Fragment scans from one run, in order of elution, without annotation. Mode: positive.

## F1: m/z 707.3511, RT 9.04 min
mz,intensity
251.0442,84
327.0833,98
363.1696,54
365.1352,999
366.1375,260
367.1393,82
383.1418,164
384.1569,64
439.2015,94
440.2063,52
450.9007,50
461.2956,48
495.2671,48
556.5110,60
663.4539,148
664.4548,74
665.4662,54
698.1884,56

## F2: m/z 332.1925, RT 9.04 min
mz,intensity
105.0327,166
107.0720,41
115.0500,36
129.9890,29
139.1140,30
149.0592,999
150.0647,122
151.0673,29
209.1134,29
265.0454,39

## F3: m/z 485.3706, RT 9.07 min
mz,intensity
112.0827,338
141.1147,999
142.1107,323
226.9469,307
243.1000,292
246.0790,307
260.9312,307
283.1727,307
290.2348,307
334.8994,292
443.3123,307
478.8056,323
482.4061,307

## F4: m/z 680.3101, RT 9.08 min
mz,intensity
215.1615,31
241.1995,30
243.1806,44
298.7375,29
321.2508,48
327.0756,51
337.1053,547
338.1079,151
339.1098,41
365.1346,999
365.8384,42
366.1393,153
367.1357,39
383.1505,36
439.2033,57
475.3357,37
663.4539,108
664.4489,57

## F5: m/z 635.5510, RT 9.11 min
mz,intensity
117.0908,607
121.1012,365
173.1570,607
177.1205,311
231.2000,445
290.2379,311
321.1150,337
323.1431,365
367.0446,324
463.8954,337
467.3149,324
565.8510,337
626.9676,999
627.4635,837
627.9688,473
629.2176,351
629.4658,324
631.9787,324

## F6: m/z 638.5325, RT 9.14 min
mz,intensity
115.1076,121
117.0901,114
173.1534,131
269.7239,84
289.2353,84
301.2272,84
327.7622,84
328.2627,84
365.1295,121
405.0371,90
573.3870,90
626.9747,158
629.4532,124
635.4852,999
635.9886,392
636.4859,429
636.8196,141
637.0036,127

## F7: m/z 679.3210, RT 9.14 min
mz,intensity
212.1794,34
243.1075,34
269.7174,34
272.1908,36
298.7383,32
327.0678,36
327.7586,29
337.1050,555
338.1064,149
339.1105,46
362.8930,28
365.1358,999
366.1396,297
367.1414,79
439.2045,48
663.4569,29
664.4595,57
675.0098,35

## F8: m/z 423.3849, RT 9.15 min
mz,intensity
127.1102,206
142.1187,284
171.1335,255
203.1854,274
217.1485,245
223.1243,255
224.1250,206
250.8741,215
263.0906,196
268.9636,186
291.8832,196
337.1056,999
338.1089,255
340.9116,215
377.3284,333
380.3045,186
407.3372,206
410.1713,225

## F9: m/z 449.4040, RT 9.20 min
mz,intensity
123.9404,221
137.0976,182
141.1146,182
169.2039,230
192.9420,202
195.1162,192
213.0523,202
223.1143,182
226.9511,519
243.9415,298
261.1144,240
277.9234,182
331.2744,240
337.1082,250
365.1407,999
366.1370,355
433.2033,250
433.3633,384

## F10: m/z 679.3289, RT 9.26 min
mz,intensity
301.2137,24
335.1798,22
337.1047,684
338.1074,134
339.1147,36
365.1354,999
366.1389,227
367.1431,34
389.2442,22
677.5013,23

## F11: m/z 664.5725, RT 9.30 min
mz,intensity
261.1048,406
269.2477,547
301.2172,359
337.1035,640
353.0797,515
365.1313,422
501.8842,422
579.3976,375
656.0005,999
656.4886,765
656.9836,672
658.1473,640
661.4722,718
661.6031,406
661.8200,390
662.5245,375
662.5664,375
662.6009,718

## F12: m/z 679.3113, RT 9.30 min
mz,intensity
214.1508,23
232.2010,30
233.1731,40
272.1986,24
283.2596,24
299.2362,24
337.1035,554
338.1086,156
339.1156,35
364.2241,25
365.1365,999
366.1380,344
367.1475,51
439.2067,32
481.8694,24
641.4924,25
663.4501,65
664.4633,35

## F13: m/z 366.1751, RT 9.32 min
mz,intensity
142.1155,267
243.0985,999
244.1024,267
267.1636,338
272.7598,296
329.6947,267
347.3129,239
364.2227,324
364.3469,296

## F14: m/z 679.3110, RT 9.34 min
mz,intensity
95.0852,29
135.1165,25
215.1644,26
243.9501,27
255.2281,39
270.1847,28
270.2566,27
272.2017,26
336.7650,27
337.1054,520
338.1083,173
339.1078,63
365.1366,999
366.1392,254
439.2093,29
458.3368,25
479.0057,27
663.4409,45

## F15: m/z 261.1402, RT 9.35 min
mz,intensity
107.9665,999
113.0573,491
201.1669,339
217.0379,339
259.0992,322
259.1420,339

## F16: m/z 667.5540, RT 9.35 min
mz,intensity
117.0871,139
173.1506,202
185.1265,150
299.2428,144
337.1015,173
353.0819,242
354.0753,254
365.1347,329
473.8627,150
655.9986,225
656.9953,364
658.4776,306
658.9719,144
664.5083,981
665.0085,999
665.5099,445
665.5617,185
666.0192,294

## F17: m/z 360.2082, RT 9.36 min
mz,intensity
105.0337,322
106.0347,26
163.0758,999
164.0778,131
165.0832,28
170.1154,26
192.9419,24

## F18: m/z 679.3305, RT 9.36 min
mz,intensity
115.1118,23
117.0893,33
175.1600,23
244.1022,25
255.2318,57
273.8279,22
291.2145,22
320.3034,23
323.2316,22
337.1046,576
338.1083,169
339.1099,29
365.1354,999
366.1385,196
367.1419,60
368.1351,22
383.1391,23
547.2114,23

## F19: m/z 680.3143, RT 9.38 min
mz,intensity
117.0898,37
215.1294,24
223.1231,25
233.0773,28
237.2178,22
243.1682,21
261.2075,22
269.7208,25
282.2857,21
284.0154,27
337.1054,540
338.1089,125
365.1352,999
366.1385,309
367.1441,47
658.5040,24
664.4538,26
677.9527,25

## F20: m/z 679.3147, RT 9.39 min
mz,intensity
117.0936,30
159.0816,28
241.2063,28
269.7207,34
323.9111,34
337.1049,639
338.1080,183
339.1090,44
340.2364,35
364.9868,36
365.1345,999
366.1400,295
367.1433,64
518.4052,31
663.4435,34
664.4570,34
677.5035,33
677.5737,40

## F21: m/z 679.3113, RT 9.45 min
mz,intensity
141.1145,22
214.1561,33
234.1773,20
241.2001,20
283.2640,48
300.9443,23
301.0651,22
327.7658,23
337.1046,520
338.1071,133
365.1360,999
366.1394,212
367.1420,25
439.0855,21
540.4140,22
663.4480,26
677.5104,21
677.5707,62

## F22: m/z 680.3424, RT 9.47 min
mz,intensity
115.0777,28
141.1191,41
185.1346,52
212.1736,29
233.1709,36
241.2062,32
243.1711,28
327.0786,35
327.7550,52
337.1040,635
338.1078,145
365.1358,999
366.1399,278
367.1388,97
368.1541,32
383.1404,28
597.9697,29
677.5623,72

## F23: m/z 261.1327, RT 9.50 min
mz,intensity
107.9648,678
129.0680,892
191.0767,999
207.1385,749
243.8819,714

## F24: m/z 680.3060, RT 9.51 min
mz,intensity
173.1512,35
269.7192,43
273.2098,26
283.0947,31
291.2097,38
305.2299,27
337.1054,484
338.1068,134
353.1195,28
365.1355,999
366.1360,211
367.1448,52
383.1400,34
414.8237,26
484.8373,27
663.4685,33
677.5714,53
678.5775,78

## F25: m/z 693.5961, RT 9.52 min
mz,intensity
115.1094,510
173.1532,693
255.2379,774
272.2117,754
283.2584,652
297.2857,489
301.7177,489
305.9599,530
309.2761,611
337.0973,489
353.0846,999
365.1352,611
381.1140,693
675.5720,510
685.5263,550
690.6124,571
691.8673,530
692.0085,673

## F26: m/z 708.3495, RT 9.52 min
mz,intensity
115.1162,32
129.9891,29
135.1166,33
150.1549,30
201.0740,40
261.1126,29
277.9199,30
283.2618,44
311.2968,32
337.1013,61
355.1963,29
365.1348,999
366.1406,193
367.1454,110
451.4502,33
663.4578,51
705.8120,34
706.4781,58

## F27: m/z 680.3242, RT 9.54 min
mz,intensity
116.1124,27
173.1606,45
233.1724,47
234.0253,26
290.7160,29
337.1046,610
338.1064,138
339.1071,39
360.2805,29
365.1350,999
366.1375,335
367.1403,64
507.8363,28
663.4597,29
677.4368,29
677.5585,56
678.4859,27
678.5793,53

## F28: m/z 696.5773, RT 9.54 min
mz,intensity
115.1140,245
173.1542,285
174.1615,159
231.1951,265
270.2108,165
281.2499,258
301.7072,185
309.2759,357
320.3141,146
353.0806,165
426.0513,159
426.3386,165
450.3479,165
693.5300,801
694.0276,999
694.5309,629
694.8826,152
695.0363,159

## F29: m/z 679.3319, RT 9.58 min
mz,intensity
243.1003,29
337.1055,496
338.1049,152
365.1358,999
366.1393,285
367.1383,37
663.4487,22
677.5659,32

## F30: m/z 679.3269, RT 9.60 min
mz,intensity
337.1045,477
338.1083,92
339.1127,33
365.1356,999
366.1377,357
367.1391,48
676.9772,20
677.4941,31
677.5677,43

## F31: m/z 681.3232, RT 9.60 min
mz,intensity
337.1043,365
338.1084,61
339.1137,35
365.1361,999
366.1394,216
367.1425,56

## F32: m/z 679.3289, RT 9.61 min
mz,intensity
117.0885,40
214.1573,23
270.2141,23
283.2217,21
283.2639,24
290.2381,21
310.2847,27
337.1053,519
338.1089,148
339.1099,38
350.2668,25
359.9597,25
365.1355,999
366.1400,205
367.1441,86
425.8050,27
597.5760,27
663.4561,34

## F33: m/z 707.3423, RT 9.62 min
mz,intensity
155.0622,40
173.1563,52
219.2139,42
282.9541,44
283.2786,49
298.7292,44
308.2454,40
311.2931,68
365.1359,999
366.1366,275
367.1414,113
395.8876,42
591.7528,42
700.6757,42
704.5907,52
704.6547,38
705.4680,68
705.5967,38

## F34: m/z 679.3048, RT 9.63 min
mz,intensity
157.1216,21
323.2924,22
337.1046,437
338.1054,88
339.1154,23
365.1349,999
366.1362,203
367.1453,59
677.5649,25

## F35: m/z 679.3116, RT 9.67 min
mz,intensity
243.0998,22
337.1053,671
338.1085,87
339.1090,37
365.1363,999
366.1396,247
367.1394,46
495.2627,27

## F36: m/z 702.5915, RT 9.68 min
mz,intensity
143.9060,85
214.1596,88
252.8814,82
266.9980,85
269.7211,78
278.7260,85
297.2778,126
309.2766,139
311.2931,92
315.2247,78
328.2596,85
337.1013,105
365.1337,999
365.2065,102
370.3554,99
482.7297,109
699.9879,82
700.5407,190

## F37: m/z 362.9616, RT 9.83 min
mz,intensity
105.0350,546
106.0333,145
158.9622,134
163.0755,999
164.0791,395
165.0797,203
226.9501,226
243.1062,105
244.0962,128
277.9530,110
296.9909,116
349.3076,157

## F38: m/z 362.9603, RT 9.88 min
mz,intensity
90.9776,100
105.0334,342
138.9828,100
147.0452,126
156.8626,100
158.9620,410
163.0750,999
164.0781,447
184.9130,105
188.8324,105
202.8627,105
226.9526,195
243.1052,89
264.9680,126
361.1644,152

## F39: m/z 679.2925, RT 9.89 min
mz,intensity
151.0846,43
199.0884,43
216.9268,74
219.0816,47
233.1776,45
243.9390,83
281.2511,56
312.1713,49
337.1046,487
338.1075,81
365.1359,999
366.1375,378
367.1445,70
429.8357,45
451.3529,43
456.8356,49
480.9923,60
677.5123,45

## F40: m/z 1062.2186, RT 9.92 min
mz,intensity
98.0649,53
112.0861,139
141.0532,53
141.1139,999
142.1171,190
312.8777,56
537.2618,53
551.9520,59
604.8208,51
630.7502,51
863.5875,61
973.0500,56

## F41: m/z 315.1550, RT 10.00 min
mz,intensity
105.0334,234
148.1175,48
149.0601,999
150.0620,134
163.0737,41
185.8875,48
228.9431,59
229.0725,59
237.9594,46
238.9112,43
263.1132,50
266.9100,48
273.8805,56
275.8980,54
291.0482,52
293.8918,43
311.0584,48
313.1902,46

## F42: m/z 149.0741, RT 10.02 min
mz,intensity
105.0452,426
106.0111,47
106.0467,89
107.0646,62
107.9526,47
110.0202,54
112.9670,121
114.9822,47
119.0974,59
124.1274,52
126.9770,47
128.9595,47
130.0201,37
131.9444,59
132.0153,91
140.9985,54
149.0743,999

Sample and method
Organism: Homo sapiens
Mass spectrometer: maXis
This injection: material: skin swab
Dataset: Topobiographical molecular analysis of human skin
